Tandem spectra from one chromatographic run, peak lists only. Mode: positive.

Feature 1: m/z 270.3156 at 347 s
BEGIN PEAKS
136.1289;251,
144.0930;270,
144.1380;752,
156.1707;360,
158.1892;2335,
159.1951;626,
169.1611;283,
183.1154;341,
198.9538;832,
270.3132;10000
END PEAKS

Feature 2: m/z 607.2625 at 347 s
BEGIN PEAKS
133.0869;1282,
175.0623;876,
177.1096;1089,
181.9907;1315,
199.1769;887,
246.0633;865,
266.1332;1132,
271.1372;940,
337.0959;1047,
607.2635;10000
END PEAKS

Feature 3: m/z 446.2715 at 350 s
BEGIN PEAKS
106.0661;8159,
132.0458;4155,
162.0689;1277,
189.0851;1068,
225.1050;1450,
242.1313;3833,
268.1104;3928,
304.1615;2229,
324.2087;10000,
350.1898;5767
END PEAKS

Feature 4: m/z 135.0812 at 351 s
BEGIN PEAKS
95.0472;531,
107.0511;10000,
110.0763;954,
115.0587;1884,
116.0569;930,
120.0617;954
END PEAKS

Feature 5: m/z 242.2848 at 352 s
BEGIN PEAKS
112.1174;733,
128.0233;580,
174.0229;580,
185.0944;835,
186.0742;580,
188.0222;998,
216.1085;662,
223.1115;672,
226.2155;672,
242.2867;10000
END PEAKS

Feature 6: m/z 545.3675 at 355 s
BEGIN PEAKS
96.0623;801,
105.0701;1698,
125.0366;770,
131.0839;865,
217.0682;889,
374.2438;778,
415.1030;841,
425.1830;1143,
485.2004;778,
545.3624;10000
END PEAKS

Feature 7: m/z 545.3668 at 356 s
BEGIN PEAKS
98.0976;1344,
161.1437;1120,
229.0809;1054,
293.0820;1094,
314.2331;1292,
376.1539;1094,
420.1130;1251,
426.2119;1041,
458.0937;1120,
545.3732;10000
END PEAKS

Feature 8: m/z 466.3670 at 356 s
BEGIN PEAKS
191.0948;310,
191.1444;1250,
217.1581;457,
367.2633;10000,
368.2676;1531,
369.2653;740
END PEAKS

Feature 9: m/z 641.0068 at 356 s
BEGIN PEAKS
113.0564;1680,
230.0485;1873,
330.2766;2162,
538.9380;1719,
543.2648;1949,
580.5327;1853,
602.0214;4961,
609.1705;1853,
622.0316;2317,
639.3282;10000
END PEAKS

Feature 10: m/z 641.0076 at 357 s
BEGIN PEAKS
133.0893;3892,
159.0671;2091,
160.1375;2070,
188.0160;2091,
209.1318;2195,
428.2387;4431,
582.0108;2340,
602.0300;4368,
603.0182;2091,
639.3333;10000
END PEAKS

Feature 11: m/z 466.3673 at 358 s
BEGIN PEAKS
144.0678;466,
159.0798;509,
176.0766;457,
191.1439;2115,
196.1120;505,
217.1600;679,
260.2213;479,
325.1993;461,
367.2657;10000,
368.2667;1993
END PEAKS

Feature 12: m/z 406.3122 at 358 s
BEGIN PEAKS
100.1140;2119,
167.0165;1769,
173.1022;1576,
193.1590;1786,
208.1349;1733,
211.0746;1506,
251.1491;1681,
307.2108;10000,
308.2191;3206,
323.1448;1594
END PEAKS

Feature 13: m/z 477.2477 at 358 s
BEGIN PEAKS
133.1034;715,
153.0921;597,
203.1166;684,
209.1355;637,
229.0528;927,
249.1106;613,
355.0687;778,
397.1855;5342,
431.1558;605,
477.2505;10000
END PEAKS

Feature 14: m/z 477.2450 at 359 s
BEGIN PEAKS
143.0970;453,
155.0844;561,
167.9963;782,
173.0231;462,
205.9466;504,
393.3291;439,
397.1875;2688,
399.1960;561,
433.0320;424,
477.2469;10000
END PEAKS

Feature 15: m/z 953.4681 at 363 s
BEGIN PEAKS
173.0258;8608,
261.0466;2236,
263.1505;1630,
296.1745;1598,
355.3245;2236,
543.3269;1901,
573.4531;1630,
615.3490;10000,
616.3604;2844,
629.0724;1598
END PEAKS

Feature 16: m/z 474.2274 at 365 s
BEGIN PEAKS
126.0553;4817,
143.0834;3245,
208.1332;10000,
225.1577;4102,
276.0124;9307,
277.0236;3550,
278.0111;2593,
307.2426;3184,
308.2425;3450,
375.1140;5938
END PEAKS

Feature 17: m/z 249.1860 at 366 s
BEGIN PEAKS
123.0500;553,
137.0630;1099,
139.0478;499,
155.0603;512,
193.1223;10000,
194.1261;909,
207.1899;600,
209.0839;566,
211.0841;546,
249.1851;5049
END PEAKS

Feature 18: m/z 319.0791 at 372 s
BEGIN PEAKS
95.0871;706,
109.1022;492,
127.0542;2003,
128.0608;980,
136.0865;523,
145.0659;1093,
155.0610;10000,
155.1041;619,
156.0689;980,
191.0207;1316
END PEAKS

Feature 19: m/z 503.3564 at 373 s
BEGIN PEAKS
126.1307;556,
217.1639;550,
241.1170;574,
257.1016;681,
263.9516;526,
275.1173;1177,
281.0796;508,
343.2416;520,
448.1676;556,
503.3527;10000
END PEAKS

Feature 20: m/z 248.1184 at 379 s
BEGIN PEAKS
157.0533;2114,
159.0372;908,
167.0017;4565,
185.0136;10000,
185.0859;1313,
202.9969;1375,
203.0218;6504,
221.0380;4084,
222.0390;1030,
223.1036;1375
END PEAKS

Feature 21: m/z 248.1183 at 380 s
BEGIN PEAKS
157.0652;2361,
167.0012;6279,
175.0650;2004,
175.1457;2472,
185.0110;6836,
190.1750;2026,
193.0847;2472,
203.0249;10000,
221.0342;8330,
248.1154;2651
END PEAKS

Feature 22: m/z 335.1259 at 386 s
BEGIN PEAKS
102.0959;2048,
124.0251;1471,
128.0649;1229,
145.0684;4338,
146.0705;1620,
149.9620;1415,
165.0906;2328,
191.1426;1787,
208.0837;1248,
223.1119;10000
END PEAKS

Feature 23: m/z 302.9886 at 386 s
BEGIN PEAKS
135.0137;422,
145.0644;597,
165.9787;5771,
166.9869;398,
167.9724;573,
205.1095;387,
223.1098;1304,
300.9937;10000,
301.1486;593,
302.9891;1813
END PEAKS

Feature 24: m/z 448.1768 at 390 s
BEGIN PEAKS
145.1104;1588,
149.0332;1416,
157.0841;2917,
192.1859;1674,
232.0417;1917,
348.1345;1503,
404.1898;10000,
405.1978;1388,
430.3230;1545,
448.1767;2161
END PEAKS

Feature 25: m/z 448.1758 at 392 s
BEGIN PEAKS
168.9956;450,
169.0942;480,
232.0421;990,
248.2118;589,
283.1778;465,
331.2163;505,
404.1898;10000,
405.1930;4500,
406.1915;654,
448.1790;1901
END PEAKS

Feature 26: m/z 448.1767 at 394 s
BEGIN PEAKS
404.1872;10000,
405.1925;1719,
406.1977;576,
448.1765;2539
END PEAKS

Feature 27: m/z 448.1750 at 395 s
BEGIN PEAKS
232.0392;470,
264.0097;339,
404.1834;10000,
405.1854;2045,
448.1734;3826
END PEAKS

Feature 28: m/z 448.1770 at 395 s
BEGIN PEAKS
167.9837;266,
179.0111;301,
180.0654;268,
190.0833;234,
221.0930;273,
232.0455;434,
404.1867;7310,
405.1875;1819,
406.1886;266,
448.1748;10000
END PEAKS

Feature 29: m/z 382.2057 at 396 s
BEGIN PEAKS
119.0595;3298,
155.0134;10000,
156.0197;2585,
184.0392;2179,
191.1467;3157,
228.0670;2301,
299.2407;2646,
339.1074;2524,
359.1289;7310,
380.3363;2097
END PEAKS

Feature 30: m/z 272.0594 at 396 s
BEGIN PEAKS
105.0725;603,
119.0631;2477,
130.1606;10000,
131.1631;1801,
132.1667;771,
155.0216;1111,
168.0017;1284,
172.1210;1082,
209.9915;965,
225.2263;1370
END PEAKS

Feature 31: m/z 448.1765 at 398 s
BEGIN PEAKS
179.0137;276,
232.0430;291,
404.1852;7080,
405.1868;1226,
406.1871;310,
448.1748;10000
END PEAKS

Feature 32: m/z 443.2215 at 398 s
BEGIN PEAKS
109.0653;532,
119.0633;2196,
127.1508;682,
155.0179;10000,
184.0444;928,
210.0625;1203,
228.0713;1606,
272.0611;3628,
273.0658;1211,
382.2033;3423
END PEAKS

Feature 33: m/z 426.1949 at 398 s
BEGIN PEAKS
109.0647;594,
119.0628;1555,
155.0180;10000,
156.0206;1127,
184.0418;857,
210.0598;546,
228.0701;485,
254.1720;396,
272.0579;1053,
382.1967;808
END PEAKS

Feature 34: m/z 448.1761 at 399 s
BEGIN PEAKS
173.1359;555,
175.1120;199,
191.1457;820,
227.1073;213,
232.0436;524,
300.0519;382,
404.1870;5044,
405.1907;1331,
406.1798;276,
448.1759;10000
END PEAKS

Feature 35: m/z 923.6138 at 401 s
BEGIN PEAKS
323.1992;10000,
324.2052;1868,
325.2065;340,
341.2110;7959,
342.2144;1735,
343.2224;361,
448.1799;370
END PEAKS

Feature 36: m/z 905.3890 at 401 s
BEGIN PEAKS
228.0684;449,
382.2111;1327,
383.2121;535,
404.1869;6885,
405.1866;1221,
448.1753;5869,
449.1791;1501,
480.2025;10000,
481.2112;2405,
482.2136;858
END PEAKS

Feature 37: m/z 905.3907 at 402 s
BEGIN PEAKS
382.2068;1885,
383.2145;999,
404.1870;10000,
405.1902;2742,
406.1850;1250,
448.1800;7964,
449.1807;1851,
450.1815;913,
480.2053;9380,
481.2064;2788
END PEAKS

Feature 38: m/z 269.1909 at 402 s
BEGIN PEAKS
99.0479;1039,
143.0818;1771,
171.0804;8169,
172.0878;971,
176.1251;1099,
193.0927;869,
211.1496;861,
213.1270;10000,
214.1295;2505,
227.1413;4456
END PEAKS

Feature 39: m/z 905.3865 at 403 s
BEGIN PEAKS
325.2755;1265,
382.2033;2133,
404.1875;10000,
405.1862;3230,
448.1739;8350,
449.1763;4365,
480.1486;1203,
480.2051;9341,
480.2664;1046,
481.1954;3335
END PEAKS

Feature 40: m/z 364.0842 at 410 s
BEGIN PEAKS
105.0743;3726,
165.9803;4553,
166.9869;5015,
167.9944;5605,
218.1898;1799,
220.1800;1736,
236.2057;10000,
237.2079;2532,
260.0245;2325,
286.0344;3120
END PEAKS

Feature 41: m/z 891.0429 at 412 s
BEGIN PEAKS
133.0854;2032,
177.1150;3259,
267.1905;959,
283.2649;10000,
284.2754;1442,
451.2780;1007,
462.1945;1156,
463.1896;1007,
563.5078;1960,
717.4297;1115
END PEAKS

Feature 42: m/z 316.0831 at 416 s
BEGIN PEAKS
103.0579;707,
119.0619;935,
158.1059;750,
166.9885;5005,
167.9952;2627,
233.0212;949,
234.0249;935,
260.0214;10000,
261.0234;1057,
316.0812;2491
END PEAKS

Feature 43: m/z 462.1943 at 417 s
BEGIN PEAKS
120.0860;1089,
123.0807;1221,
137.0977;1497,
167.9953;10000,
204.0168;1067,
329.1767;1420,
332.0903;1265,
355.2672;1210,
419.2052;1409,
446.2234;1254
END PEAKS

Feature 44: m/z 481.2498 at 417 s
BEGIN PEAKS
105.0654;2605,
179.0886;1803,
205.1111;1770,
207.1158;2188,
251.0479;6079,
252.0458;1953,
277.0648;10000,
319.1122;1953,
355.1062;2203,
479.2611;8398
END PEAKS

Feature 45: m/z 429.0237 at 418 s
BEGIN PEAKS
95.0452;359,
136.0206;604,
165.9720;592,
166.9928;359,
167.9940;6235,
168.9963;653,
234.0407;1503,
262.0359;10000,
263.0392;1178,
264.0240;488
END PEAKS

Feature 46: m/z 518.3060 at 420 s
BEGIN PEAKS
105.0692;4038,
106.0669;1742,
134.0669;1362,
188.1458;10000,
189.1493;1731,
228.1025;2286,
310.1800;4563,
414.1978;1367,
414.2392;6611,
415.2387;2800
END PEAKS

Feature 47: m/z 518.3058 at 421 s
BEGIN PEAKS
105.0725;6924,
106.0674;1587,
106.0847;1514,
134.0583;2551,
188.1481;9951,
189.1510;3003,
310.1799;5361,
311.1771;1807,
414.2423;10000,
415.2462;2734
END PEAKS

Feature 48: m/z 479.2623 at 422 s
BEGIN PEAKS
100.1147;978,
105.0685;1190,
177.0887;1732,
194.0131;999,
203.1873;1074,
219.1149;1498,
251.0512;2551,
277.0609;1243,
380.3036;1445,
479.2643;10000
END PEAKS

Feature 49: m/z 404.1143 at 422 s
BEGIN PEAKS
105.0721;10000,
106.0742;1295,
159.0813;2367,
223.1167;944,
232.1349;762,
237.1297;839,
275.2372;1919,
276.2398;718,
370.1243;772,
404.1167;4106
END PEAKS

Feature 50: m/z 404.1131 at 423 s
BEGIN PEAKS
105.0725;7202,
106.0747;2729,
159.0772;6719,
167.9961;2932,
215.1080;2295,
275.2360;9951,
276.2386;4087,
320.2730;1976,
402.3191;2078,
404.1129;10000
END PEAKS

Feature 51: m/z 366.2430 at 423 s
BEGIN PEAKS
112.1095;677,
125.0563;712,
151.0183;660,
165.9837;808,
166.9879;1440,
176.1484;746,
221.1973;495,
284.3104;535,
318.1790;529,
366.2473;10000
END PEAKS

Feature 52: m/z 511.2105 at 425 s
BEGIN PEAKS
125.0516;2074,
171.1356;1926,
175.0300;1815,
260.0098;4500,
389.2491;2593,
425.9841;3296,
426.9915;3555,
428.9883;1908,
509.2804;2686,
511.2088;10000
END PEAKS

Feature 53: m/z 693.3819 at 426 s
BEGIN PEAKS
105.0764;1285,
131.0683;1523,
134.0972;1202,
162.1077;1274,
184.0744;3274,
284.2659;1179,
309.2795;4893,
614.0930;1226,
690.4453;1274,
693.3820;10000
END PEAKS

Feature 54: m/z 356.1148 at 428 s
BEGIN PEAKS
133.0667;4392,
149.0290;2434,
175.1148;1227,
189.1326;2056,
207.0882;1394,
300.0515;1926,
322.1257;2158,
323.1338;1400,
336.3199;1343,
356.1143;10000
END PEAKS

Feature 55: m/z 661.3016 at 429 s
BEGIN PEAKS
151.0396;677,
166.0959;899,
183.1127;671,
455.1338;4268,
456.1461;991,
605.2338;1176,
606.2430;745,
625.4051;684,
658.3770;751,
661.3000;10000
END PEAKS

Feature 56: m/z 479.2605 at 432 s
BEGIN PEAKS
186.0962;851,
196.1221;931,
227.0636;1057,
231.0670;773,
316.1484;1072,
351.2359;1862,
379.2233;1775,
380.2303;875,
435.1648;765,
479.2653;10000
END PEAKS

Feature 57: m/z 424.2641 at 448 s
BEGIN PEAKS
105.0705;10000,
105.0938;612,
106.0752;1548,
147.0800;911,
223.1092;686,
224.1211;486,
225.1247;918,
251.1460;2705,
252.1507;1101,
329.1866;925
END PEAKS

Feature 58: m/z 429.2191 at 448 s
BEGIN PEAKS
105.0695;1957,
147.0991;793,
161.0978;771,
166.0882;786,
179.1159;989,
191.1441;1345,
314.1415;720,
329.0739;1353,
427.3030;967,
429.2141;10000
END PEAKS

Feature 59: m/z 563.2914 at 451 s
BEGIN PEAKS
100.1166;1617,
135.1151;1499,
162.0905;1913,
167.9969;1405,
183.0112;1299,
240.1439;1488,
283.1223;1228,
307.2640;1984,
561.2379;1382,
563.2926;10000
END PEAKS

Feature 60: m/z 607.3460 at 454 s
BEGIN PEAKS
259.2447;398,
311.2928;127,
379.1747;587,
397.1892;199,
435.2022;459,
551.3187;182,
604.3752;359,
604.8688;424,
605.3683;130,
607.3444;10000
END PEAKS

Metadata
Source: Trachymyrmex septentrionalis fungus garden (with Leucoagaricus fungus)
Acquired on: maXis
This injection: health: healthy; material: fungus garden; extract: dichloromethane-methanol 2:1; setting: North Carolina (colony collection site); method: UPLC C18 reversed phase, maXis Q-TOF, ESI positive; latitude and longitude as deposited: 34.68 N, 78.60 W
Title: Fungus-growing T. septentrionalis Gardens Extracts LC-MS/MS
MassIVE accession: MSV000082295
